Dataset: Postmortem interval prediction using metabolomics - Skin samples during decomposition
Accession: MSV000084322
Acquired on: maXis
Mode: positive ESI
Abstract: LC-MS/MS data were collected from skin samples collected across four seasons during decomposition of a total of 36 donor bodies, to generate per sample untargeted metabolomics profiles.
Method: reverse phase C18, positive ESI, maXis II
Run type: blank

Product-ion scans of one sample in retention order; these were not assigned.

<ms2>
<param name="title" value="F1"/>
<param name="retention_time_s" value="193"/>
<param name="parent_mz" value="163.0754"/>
<mz>105.0230 105.0358 163.0784</mz>
<rel>12.95 40.19 100.00</rel>
</ms2>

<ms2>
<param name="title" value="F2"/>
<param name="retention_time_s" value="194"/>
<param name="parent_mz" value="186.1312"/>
<mz>75.0984 99.0840 121.0695 121.0991 122.0722 123.0844 125.0646 127.0953 139.0786 145.9240 155.0928 161.1035 162.1056 163.1121 173.9715 181.1105 181.1317 182.1032 186.1294</mz>
<rel>13.67 16.97 8.61 10.13 13.16 11.65 10.13 15.19 4.30 16.20 12.15 8.86 20.00 86.82 5.06 14.94 22.79 14.69 100.00</rel>
</ms2>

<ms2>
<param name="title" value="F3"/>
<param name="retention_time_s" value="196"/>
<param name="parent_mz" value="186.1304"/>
<mz>85.0321 95.0085 97.0147 111.1205 113.0270 117.0568 145.1089 161.9583 162.1056 163.1145 164.1125 165.9642 167.1073 168.1285 181.1270 186.1339</mz>
<rel>12.79 8.65 11.17 8.11 11.89 10.63 26.32 5.40 10.09 98.93 10.45 10.09 7.75 3.24 21.98 100.00</rel>
</ms2>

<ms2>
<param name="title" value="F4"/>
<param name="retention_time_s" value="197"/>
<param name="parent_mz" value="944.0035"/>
<mz>238.8495 292.9818 296.1805 297.1400 337.0786 337.1018 338.0707 343.0164 358.9388 366.1945 372.0630 385.0697 416.9831 419.1740 441.1320 459.0922 459.1715 500.9870 508.8894 546.9985 599.3200 666.3809 672.3231 738.2686 757.3746 854.5635 891.4749 943.9995</mz>
<rel>12.59 9.20 14.04 7.75 11.87 9.69 11.38 9.44 8.23 11.14 9.92 9.20 6.29 9.92 5.57 10.66 8.96 6.29 7.75 6.54 7.26 8.96 7.26 12.35 6.78 9.44 7.02 100.00</rel>
</ms2>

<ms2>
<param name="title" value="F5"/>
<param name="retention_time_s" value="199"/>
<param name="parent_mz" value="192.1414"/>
<mz>106.0777</mz>
<rel>100.00</rel>
</ms2>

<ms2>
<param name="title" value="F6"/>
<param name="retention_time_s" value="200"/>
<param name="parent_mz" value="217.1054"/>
<mz>105.0324 132.0886 217.1066</mz>
<rel>51.51 34.50 100.00</rel>
</ms2>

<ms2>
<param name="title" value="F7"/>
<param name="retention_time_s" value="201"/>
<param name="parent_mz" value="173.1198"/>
<mz>84.9589 102.0806 105.0346 113.1026 127.1154 148.9595 150.0107 154.1323 155.1020 156.1176 173.1176</mz>
<rel>11.38 4.48 31.03 18.62 17.24 14.48 54.15 14.83 15.52 10.35 100.00</rel>
</ms2>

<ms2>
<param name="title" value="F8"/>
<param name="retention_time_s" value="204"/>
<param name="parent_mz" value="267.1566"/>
<mz>91.0568 94.0484 155.0945 176.9920 203.0529 244.0265 247.0845 249.1412 251.1995 264.9981</mz>
<rel>51.20 80.97 72.63 33.34 41.66 48.80 26.20 76.17 100.00 54.77</rel>
</ms2>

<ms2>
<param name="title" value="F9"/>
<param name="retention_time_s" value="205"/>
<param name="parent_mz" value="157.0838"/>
<mz>83.0900 91.0543 119.0420 125.0073 139.1077 157.0840</mz>
<rel>20.59 19.12 5.29 12.65 20.00 100.00</rel>
</ms2>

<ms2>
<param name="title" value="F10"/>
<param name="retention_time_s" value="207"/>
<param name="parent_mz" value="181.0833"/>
<mz>91.0343 97.0972 98.9833 108.9628 113.9587 115.9567 126.0966 138.0506 139.9497 141.0807 142.9766 157.9794 159.9753 178.9897 181.0836</mz>
<rel>14.25 13.51 17.93 12.04 15.97 10.32 13.51 5.40 7.37 11.55 9.09 19.41 16.21 7.86 100.00</rel>
</ms2>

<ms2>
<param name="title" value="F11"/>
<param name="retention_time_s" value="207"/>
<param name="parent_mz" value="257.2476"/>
<mz>85.9989 89.0596 103.0823 108.0795 109.8756 160.9802 163.0420 163.0703 164.0861 233.0799 238.2220 239.1404 240.1435 240.1697 241.9533 247.0902</mz>
<rel>46.17 79.11 82.47 51.68 29.68 57.15 48.35 34.08 91.26 50.57 57.15 61.58 100.00 42.88 25.28 40.66</rel>
</ms2>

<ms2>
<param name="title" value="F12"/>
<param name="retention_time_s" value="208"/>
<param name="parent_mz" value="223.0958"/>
<mz>97.9737 143.1084 168.0993 177.0871 195.0736 200.9458 207.1378 217.0775</mz>
<rel>79.75 69.60 46.37 100.00 44.95 63.77 28.99 53.63</rel>
</ms2>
